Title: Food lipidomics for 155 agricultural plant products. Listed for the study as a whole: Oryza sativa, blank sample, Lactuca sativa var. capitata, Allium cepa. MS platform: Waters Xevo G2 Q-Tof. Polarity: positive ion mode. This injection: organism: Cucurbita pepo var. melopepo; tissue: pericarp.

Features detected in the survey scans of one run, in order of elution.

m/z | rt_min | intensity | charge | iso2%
1011.925 | 10.25 | 9.4e2 | 1 | -
933.766 | 10.25 | 6.7e2 | - | -
871.523 | 10.25 | 2.5e2 | - | -
952.844 | 10.25 | 2.9e2 | - | -
1010.906 | 10.26 | 6.9e2 | - | -
991.874 | 10.26 | 4.5e2 | - | -
712.495 | 10.26 | 4.0e2 | - | -
778.530 | 10.26 | 3.0e2 | - | -
533.415 | 10.26 | 2.9e2 | - | -
733.572 | 10.26 | 7.1e2 | 1 | -
575.506 | 10.26 | 2.5e2 | - | -
811.783 | 10.26 | 5.5e2 | - | -
934.887 | 10.26 | 4.3e2 | - | -
972.903 | 10.27 | 3.2e2 | - | -
169.133 | 10.27 | 2.7e2 | - | -
149.931 | 10.27 | 1.1e3 | - | -
960.795 | 10.27 | 7.2e2 | - | -
1048.894 | 10.27 | 5.8e2 | - | -
147.933 | 10.28 | 1.0e3 | - | -
794.770 | 10.28 | 3.0e2 | - | -
714.496 | 10.28 | 4.1e2 | - | -
734.601 | 10.29 | 5.7e2 | - | -
871.584 | 10.29 | 5.4e2 | - | -
573.489 | 10.29 | 3.7e2 | - | -
536.423 | 10.29 | 2.7e2 | - | -
932.767 | 10.29 | 4.2e2 | - | -
131.105 | 10.29 | 3.3e2 | - | -
757.571 | 10.29 | 2.6e2 | - | -
671.450 | 10.29 | 2.4e2 | - | -
693.436 | 10.29 | 4.2e2 | - | -
392.282 | 10.29 | 4.2e2 | - | -
139.124 | 10.29 | 2.9e2 | - | -
427.377 | 10.30 | 4.5e2 | - | -
795.783 | 10.30 | 3.8e2 | - | -
188.958 | 10.30 | 1.0e3 | - | -
241.204 | 10.30 | 3.6e2 | - | -
934.874 | 10.32 | 3.6e2 | - | -
871.565 | 10.32 | 4.7e2 | - | -
690.490 | 10.33 | 6.1e2 | - | -
689.488 | 10.33 | 4.1e2 | - | -
872.569 | 10.33 | 5.1e2 | - | -
693.461 | 10.33 | 4.9e2 | - | -
392.290 | 10.33 | 3.3e2 | - | -
695.461 | 10.33 | 3.2e2 | - | -
892.534 | 10.33 | 2.5e2 | - | -
188.962 | 10.34 | 9.5e2 | - | -
139.123 | 10.34 | 3.4e2 | - | -
689.510 | 10.34 | 2.4e2 | - | -
960.882 | 10.34 | 6.0e2 | - | -
690.517 | 10.34 | 2.8e2 | - | -
139.127 | 10.34 | 3.9e2 | - | -
711.481 | 10.34 | 3.2e2 | - | -
207.160 | 10.35 | 5.6e2 | - | -
871.556 | 10.35 | 5.5e2 | - | -
171.140 | 10.35 | 3.8e2 | - | -
427.369 | 10.35 | 3.2e2 | - | -
871.597 | 10.35 | 2.5e2 | - | -
190.962 | 10.36 | 7.4e2 | - | -
758.549 | 10.36 | 4.7e2 | - | -
536.433 | 10.36 | 2.8e2 | - | -
710.484 | 10.36 | 5.0e2 | - | -
695.452 | 10.36 | 3.3e2 | - | -
711.467 | 10.36 | 3.2e2 | - | -
934.858 | 10.36 | 2.9e2 | - | -
933.764 | 10.37 | 2.5e2 | - | -
149.026 | 10.37 | 7.6e2 | - | -
693.446 | 10.37 | 4.5e2 | - | -
199.175 | 10.37 | 2.7e2 | - | -
191.070 | 10.37 | 2.5e2 | - | -
149.024 | 10.38 | 6.5e2 | - | -
167.037 | 10.38 | 5.4e2 | - | -
756.544 | 10.38 | 5.2e2 | - | -
338.343 | 10.38 | 3.9e2 | - | -
199.169 | 10.38 | 3.2e2 | - | -
171.153 | 10.38 | 2.8e2 | - | -
926.870 | 10.39 | 7.9e2 | - | -
825.790 | 10.39 | 7.0e2 | - | -
710.467 | 10.39 | 5.0e2 | - | -
893.549 | 10.39 | 4.4e2 | - | -
129.106 | 10.39 | 3.0e2 | - | -
392.295 | 10.39 | 3.3e2 | - | -
671.462 | 10.39 | 2.7e2 | - | -
1001.884 | 10.40 | 2.5e2 | - | -
533.401 | 10.40 | 3.2e2 | - | -
149.933 | 10.41 | 1.1e3 | - | -
190.958 | 10.41 | 8.4e2 | - | -
961.894 | 10.41 | 8.2e2 | - | -
392.276 | 10.41 | 3.2e2 | - | -
922.877 | 10.41 | 2.8e2 | - | -
761.607 | 10.41 | 4.0e2 | - | -
573.490 | 10.41 | 6.5e2 | - | -
167.035 | 10.41 | 5.0e2 | - | -
928.859 | 10.41 | 4.8e2 | - | -
886.834 | 10.42 | 7.4e2 | - | -
871.588 | 10.42 | 4.9e2 | - | -
786.764 | 10.42 | 1.1e3 | - | -
926.857 | 10.42 | 8.9e2 | - | -
734.596 | 10.42 | 2.9e2 | - | -
170.122 | 10.43 | 5.0e2 | - | -
688.487 | 10.43 | 1.1e3 | - | -
914.833 | 10.43 | 6.8e2 | - | -
827.794 | 10.43 | 6.5e2 | - | -
887.843 | 10.43 | 6.0e2 | - | -
873.566 | 10.43 | 5.8e2 | - | -
756.555 | 10.43 | 5.4e2 | - | -
712.483 | 10.43 | 5.2e2 | - | -
767.725 | 10.43 | 4.3e2 | 1 | -
733.586 | 10.44 | 7.4e2 | - | -
689.473 | 10.44 | 4.7e2 | - | -
893.531 | 10.44 | 3.3e2 | - | -
762.623 | 10.44 | 3.0e2 | - | -
279.095 | 10.44 | 2.4e2 | - | -
207.161 | 10.44 | 6.4e2 | - | -
711.480 | 10.44 | 4.2e2 | - | -
199.173 | 10.44 | 3.6e2 | - | -
854.800 | 10.44 | 3.0e2 | - | -
758.562 | 10.44 | 2.6e2 | - | -
690.509 | 10.44 | 6.1e2 | 1 | -
926.883 | 10.44 | 3.6e2 | - | -
932.773 | 10.44 | 3.0e2 | - | -
689.487 | 10.45 | 4.8e2 | - | -
149.030 | 10.45 | 3.6e2 | - | -
915.867 | 10.45 | 2.8e2 | - | -
967.891 | 10.45 | 2.8e2 | - | -
927.849 | 10.46 | 7.8e2 | - | -
712.497 | 10.46 | 4.5e2 | - | -
1552.422 | 10.46 | 3.8e2 | - | -
209.084 | 10.46 | 2.8e2 | - | -
840.790 | 10.46 | 2.7e2 | - | -
536.446 | 10.46 | 2.5e2 | - | -
827.782 | 10.46 | 5.9e2 | - | -
207.166 | 10.46 | 3.0e2 | - | -
887.863 | 10.46 | 3.0e2 | - | -
413.267 | 10.46 | 2.5e2 | - | -
392.287 | 10.47 | 4.3e2 | - | -
169.135 | 10.47 | 3.8e2 | - | -
888.843 | 10.47 | 2.4e2 | - | -
893.539 | 10.47 | 9.1e2 | - | -
988.819 | 10.47 | 4.6e2 | - | -
199.170 | 10.47 | 2.8e2 | - | -
171.147 | 10.48 | 3.6e2 | - | -
129.103 | 10.48 | 3.3e2 | - | -
695.462 | 10.48 | 2.6e2 | - | -
712.506 | 10.48 | 2.5e2 | - | -
826.788 | 10.48 | 1.2e3 | - | -
338.349 | 10.48 | 3.4e2 | - | -
894.525 | 10.48 | 6.0e2 | - | -
762.620 | 10.48 | 3.0e2 | - | -
691.508 | 10.48 | 2.9e2 | - | -
688.493 | 10.49 | 1.1e3 | - | -
761.632 | 10.49 | 4.1e2 | - | -
139.126 | 10.49 | 2.9e2 | - | -
693.446 | 10.50 | 4.8e2 | - | -
927.847 | 10.50 | 4.5e2 | - | -
989.841 | 10.50 | 4.3e2 | - | -
573.492 | 10.50 | 4.1e2 | - | -
948.886 | 10.50 | 3.3e2 | - | -
713.486 | 10.50 | 3.3e2 | - | -
734.585 | 10.50 | 2.6e2 | - | -
690.516 | 10.50 | 5.1e2 | - | -
988.840 | 10.50 | 4.1e2 | - | -
338.341 | 10.51 | 4.3e2 | - | -
190.958 | 10.51 | 9.2e2 | - | -
712.475 | 10.51 | 6.8e2 | - | -
714.499 | 10.51 | 5.5e2 | - | -
988.823 | 10.51 | 5.1e2 | - | -
279.161 | 10.52 | 4.9e2 | - | -
695.464 | 10.52 | 4.0e2 | - | -
207.156 | 10.52 | 2.5e2 | - | -
986.912 | 10.52 | 6.5e2 | - | -
427.374 | 10.52 | 3.2e2 | - | -
710.475 | 10.53 | 6.2e2 | - | -
756.556 | 10.53 | 3.5e2 | - | -
693.464 | 10.54 | 5.8e2 | - | -
987.903 | 10.54 | 3.5e2 | - | -
573.485 | 10.54 | 3.2e2 | - | -
713.496 | 10.54 | 3.1e2 | - | -
171.139 | 10.54 | 2.5e2 | - | -
871.570 | 10.54 | 4.5e2 | - | -
710.459 | 10.54 | 8.4e2 | - | -
693.434 | 10.55 | 3.5e2 | - | -
265.141 | 10.55 | 3.3e2 | - | -
714.493 | 10.55 | 3.2e2 | - | -
671.454 | 10.55 | 2.5e2 | - | -
894.549 | 10.55 | 2.4e2 | - | -
241.201 | 10.56 | 3.6e2 | - | -
988.838 | 10.56 | 4.0e2 | - | -
962.799 | 10.56 | 3.2e2 | - | -
761.606 | 10.57 | 1.1e3 | - | -
671.461 | 10.57 | 3.2e2 | - | -
967.903 | 10.57 | 5.1e2 | 1 | -
167.034 | 10.57 | 3.8e2 | - | -
533.413 | 10.57 | 3.3e2 | - | -
536.443 | 10.57 | 3.1e2 | - | -
199.172 | 10.57 | 2.9e2 | - | -
689.492 | 10.57 | 4.1e2 | - | -
688.471 | 10.57 | 3.5e2 | - | -
219.171 | 10.57 | 3.0e2 | - | -
279.156 | 10.58 | 5.0e2 | - | -
975.867 | 10.58 | 3.9e2 | - | -
